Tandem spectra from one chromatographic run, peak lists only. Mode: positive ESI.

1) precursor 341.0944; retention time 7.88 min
peak(341.0939, 100);
peak(149.0228, 45);
peak(152.0580, 12);
peak(281.2487, 9);
peak(229.0348, 9);
peak(228.0991, 6);
peak(299.2562, 5);
peak(121.1034, 5);
peak(121.0270, 5);
peak(215.0262, 5);
peak(109.1019, 4);
peak(301.1336, 4);
peak(247.0506, 3);
peak(168.0567, 3);
peak(65.0415, 2)

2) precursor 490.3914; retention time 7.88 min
peak(490.3938, 100);
peak(100.1136, 93);
peak(480.5060, 22);
peak(83.0876, 7);
peak(167.9964, 4)

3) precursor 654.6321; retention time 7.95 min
peak(654.6394, 100);
peak(636.6284, 42);
peak(618.6149, 7);
peak(300.2899, 5);
peak(282.2793, 4);
peak(318.2988, 3);
peak(264.2676, 3);
peak(637.3109, 2)

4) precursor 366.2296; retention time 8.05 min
peak(88.1131, 100);
peak(88.0770, 41);
peak(366.2279, 12)

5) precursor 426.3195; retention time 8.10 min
peak(426.3188, 100);
peak(417.3128, 12);
peak(262.2527, 11);
peak(162.9471, 9);
peak(417.8124, 8);
peak(240.0297, 5);
peak(184.0748, 4);
peak(264.2685, 4);
peak(180.9586, 3);
peak(136.9309, 3);
peak(344.9802, 3);
peak(222.0159, 3);
peak(86.1013, 2);
peak(405.7840, 1);
peak(372.8813, 1);
peak(337.8585, 1);
peak(118.9219, 1);
peak(87.1023, 1)

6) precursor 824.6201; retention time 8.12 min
peak(765.5966, 100);
peak(641.6038, 48);
peak(764.5921, 9);
peak(640.6000, 7);
peak(184.0731, 5)

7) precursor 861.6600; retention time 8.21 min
peak(861.6710, 100);
peak(823.6641, 20);
peak(831.6489, 13);
peak(802.6089, 13);
peak(832.1498, 11);
peak(678.6155, 7);
peak(764.5875, 6);
peak(824.6674, 6);
peak(802.5380, 5);
peak(678.5491, 4);
peak(802.1152, 3);
peak(640.5977, 3);
peak(765.5947, 3);
peak(699.6693, 2);
peak(820.6557, 2);
peak(522.8461, 2);
peak(840.5721, 2);
peak(803.6827, 2);
peak(184.0721, 1);
peak(858.8350, 1);
peak(641.6064, 1);
peak(780.5638, 1);
peak(838.6444, 1);
peak(523.3525, 1);
peak(542.3292, 1);
peak(681.6525, 1)

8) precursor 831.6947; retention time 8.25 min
peak(831.6906, 100);
peak(184.0724, 18);
peak(772.4933, 4);
peak(648.5012, 3);
peak(824.6723, 3);
peak(823.6675, 2);
peak(773.5064, 1);
peak(649.5154, 1);
peak(802.6127, 1);
peak(640.5916, 1);
peak(825.6734, 1);
peak(802.1005, 1);
peak(771.5518, 1)

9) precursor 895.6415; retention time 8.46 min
peak(895.6399, 100);
peak(837.6819, 50);
peak(778.6084, 16);
peak(654.6146, 7);
peak(810.5953, 3)

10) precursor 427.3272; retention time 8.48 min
peak(427.3274, 100);
peak(418.3219, 25);
peak(162.9458, 13);
peak(185.1162, 10);
peak(264.2672, 8);
peak(418.8218, 7);
peak(139.1109, 5);
peak(222.0206, 4);
peak(315.2556, 4);
peak(136.9302, 4);
peak(184.0730, 4);
peak(180.9561, 3);
peak(295.2039, 2);
peak(409.2754, 2);
peak(57.0720, 2);
peak(118.9197, 1);
peak(166.0602, 1);
peak(265.2719, 1);
peak(86.0973, 1);
peak(107.0865, 1);
peak(240.0294, 1);
peak(97.0989, 1)

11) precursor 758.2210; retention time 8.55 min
peak(758.2216, 100);
peak(281.0505, 17);
peak(503.1069, 14);
peak(429.0880, 10);
peak(341.0174, 8);
peak(355.0697, 6);
peak(415.0362, 6);
peak(221.0834, 4);
peak(184.0722, 4);
peak(299.0606, 3);
peak(359.0273, 2);
peak(147.0649, 2);
peak(326.9648, 2);
peak(295.1017, 1);
peak(207.0314, 1);
peak(149.0443, 1);
peak(741.1939, 1);
peak(266.9977, 1);
peak(475.0020, 1)

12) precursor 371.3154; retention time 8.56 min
peak(129.0542, 100);
peak(355.0708, 92);
peak(371.3160, 77);
peak(266.9966, 61);
peak(259.1942, 30);
peak(241.1775, 25);
peak(250.9644, 25);
peak(147.0646, 19);
peak(268.2607, 19);
peak(73.0476, 19);
peak(285.0185, 18);
peak(281.0481, 18);
peak(101.0594, 17);
peak(111.0429, 16);
peak(355.2131, 14);
peak(57.0721, 12);
peak(59.0635, 11);
peak(135.1168, 10);
peak(134.1038, 9);
peak(163.1453, 9);
peak(162.1346, 9);
peak(148.1179, 8);
peak(176.1492, 7);
peak(71.0873, 7);
peak(149.1218, 7);
peak(208.9637, 6);
peak(299.0675, 6);
peak(245.2209, 5)

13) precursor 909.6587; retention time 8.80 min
peak(909.6617, 100);
peak(851.6962, 52);
peak(792.6209, 17);
peak(824.6661, 5);
peak(668.6317, 4);
peak(814.3554, 2);
peak(874.6978, 2)

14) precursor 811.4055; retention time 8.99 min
peak(811.4059, 100);
peak(709.3791, 38);
peak(184.0726, 21);
peak(752.5272, 6);
peak(628.5347, 4);
peak(185.0753, 3)

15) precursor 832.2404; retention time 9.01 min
peak(832.2415, 100);
peak(355.0699, 27);
peak(281.0510, 8);
peak(503.1071, 4);
peak(221.0844, 4);
peak(429.0885, 4);
peak(415.0371, 3);
peak(341.0180, 3);
peak(773.5098, 2);
peak(649.5168, 2);
peak(577.1265, 2);
peak(184.0729, 2);
peak(299.0621, 2);
peak(266.9994, 1);
peak(815.2139, 1)

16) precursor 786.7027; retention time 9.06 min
peak(184.0726, 100);
peak(786.6963, 69);
peak(685.5516, 10);
peak(88.1124, 8);
peak(699.5937, 6)

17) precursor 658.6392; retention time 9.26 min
peak(640.6265, 100);
peak(658.6442, 17);
peak(360.3521, 17)

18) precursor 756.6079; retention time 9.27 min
peak(756.6054, 100);
peak(696.5835, 42);
peak(337.2414, 20);
peak(355.2509, 7);
peak(397.2932, 2)

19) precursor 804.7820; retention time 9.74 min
peak(804.7792, 100);
peak(522.5230, 41);
peak(786.7693, 17);
peak(540.5334, 11);
peak(561.4863, 10);
peak(575.5016, 9);
peak(573.4882, 5);
peak(533.4563, 5);
peak(414.2691, 5);
peak(504.5137, 4);
peak(545.4566, 4);
peak(507.4395, 4);
peak(413.2664, 4);
peak(744.6261, 4);
peak(745.4797, 3);
peak(505.4282, 3);
peak(621.4883, 3);
peak(547.4724, 3);
peak(787.6786, 3);
peak(284.2945, 2);
peak(509.4538, 2);
peak(535.4701, 2);
peak(563.4998, 2)

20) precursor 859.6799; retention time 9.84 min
peak(859.6763, 100);
peak(800.5269, 1);
peak(647.5053, 1);
peak(184.0727, 1);
peak(676.5450, 1);
peak(799.6209, 1);
peak(781.5626, 1);
peak(555.4351, 1);
peak(619.4634, 1)

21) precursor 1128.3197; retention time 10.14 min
peak(1128.3109, 100);
peak(429.0876, 10);
peak(355.0688, 10);
peak(503.1073, 6);
peak(221.0837, 4);
peak(281.0492, 3);
peak(341.0152, 2);
peak(577.1236, 2);
peak(913.7422, 2);
peak(415.0393, 2);
peak(1084.6088, 1);
peak(1111.2681, 1);
peak(295.1019, 1);
peak(369.1177, 1);
peak(239.0909, 1);
peak(359.0269, 1);
peak(1111.2999, 1);
peak(913.7136, 1);
peak(299.0574, 1);
peak(1068.7457, 1);
peak(651.1423, 1);
peak(1124.6699, 1);
peak(1068.5681, 1)

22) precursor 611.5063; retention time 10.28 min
peak(611.5023, 100);
peak(356.0686, 4);
peak(551.2176, 4);
peak(327.2909, 3);
peak(163.1524, 3);
peak(283.2668, 3);
peak(337.2817, 2);
peak(269.2231, 2);
peak(325.2847, 1);
peak(121.1043, 1);
peak(245.2264, 1);
peak(381.3017, 1);
peak(135.1133, 1)

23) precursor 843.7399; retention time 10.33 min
peak(843.7345, 100);
peak(549.4904, 9);
peak(577.5215, 4);
peak(565.5175, 4);
peak(551.5016, 4);
peak(601.5149, 3);
peak(573.4892, 3);
peak(825.7369, 2);
peak(261.2196, 2);
peak(264.2681, 2);
peak(523.4709, 2);
peak(559.4670, 1);
peak(313.2754, 1);
peak(521.4487, 1);
peak(600.5156, 1);
peak(184.0728, 1);
peak(579.5381, 1);
peak(265.2713, 1);
peak(825.7176, 1);
peak(603.5423, 1);
peak(587.6085, 1);
peak(587.5253, 1);
peak(586.5956, 1);
peak(531.4731, 1);
peak(317.2442, 1);
peak(841.0869, 1);
peak(587.5026, 1)

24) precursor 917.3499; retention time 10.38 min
peak(917.3420, 100);
peak(612.8835, 98);
peak(613.8900, 75);
peak(611.8782, 16);
peak(614.8926, 10)

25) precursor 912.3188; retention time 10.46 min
peak(912.3120, 100);
peak(591.5311, 28);
peak(608.8578, 23);
peak(609.8633, 21);
peak(607.8507, 20);
peak(610.8701, 17);
peak(611.8773, 10);
peak(625.5159, 9);
peak(895.7712, 8);
peak(612.8821, 8);
peak(613.5162, 7);
peak(603.5326, 5);
peak(589.5154, 5);
peak(565.5153, 5);
peak(563.5010, 3);
peak(613.8890, 3);
peak(639.5313, 3);
peak(606.8447, 2);
peak(611.5002, 2);
peak(339.2886, 2);
peak(287.2375, 2);
peak(593.5523, 2);
peak(627.5363, 2);
peak(269.2243, 2);
peak(577.5128, 1);
peak(327.2872, 1);
peak(575.5015, 1);
peak(894.8575, 1)

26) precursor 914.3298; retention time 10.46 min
peak(914.3245, 100);
peak(610.8709, 33);
peak(609.8643, 29);
peak(611.8768, 24);
peak(612.8824, 13);
peak(613.8878, 5);
peak(608.8584, 2);
peak(593.5396, 1)

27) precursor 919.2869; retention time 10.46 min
peak(614.8951, 100);
peak(613.8911, 58);
peak(615.8979, 7);
peak(612.8834, 6)

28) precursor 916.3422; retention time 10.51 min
peak(916.3405, 100);
peak(611.8792, 44);
peak(612.8855, 39);
peak(613.8909, 14);
peak(905.7571, 7);
peak(610.8730, 3)

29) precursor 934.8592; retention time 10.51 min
peak(934.8547, 100);
peak(630.9227, 8);
peak(629.9163, 5);
peak(654.6146, 4);
peak(614.8960, 3);
peak(613.8895, 3);
peak(652.5958, 2);
peak(916.8940, 2);
peak(606.5491, 1);
peak(931.8295, 1);
peak(611.8786, 1);
peak(605.5466, 1);
peak(650.5807, 1);
peak(931.7441, 1);
peak(311.2371, 1);
peak(102.1282, 1);
peak(652.5317, 1)

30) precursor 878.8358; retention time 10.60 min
peak(579.5253, 100);
peak(578.5215, 87);
peak(605.5409, 69);
peak(604.5371, 52);
peak(577.5147, 46);
peak(576.5049, 18);
peak(581.5399, 16);
peak(580.5365, 15);
peak(603.5333, 13);
peak(607.5611, 10);
peak(549.4861, 8);
peak(861.7811, 6);
peak(575.5016, 5)

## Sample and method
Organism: Ovis aries
Material: plasma
Dose: none
Treatment: untreated control
Project: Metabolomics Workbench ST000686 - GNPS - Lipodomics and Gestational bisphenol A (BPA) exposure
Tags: Metabolomics Workbench, ST000686, MS analysis
MassIVE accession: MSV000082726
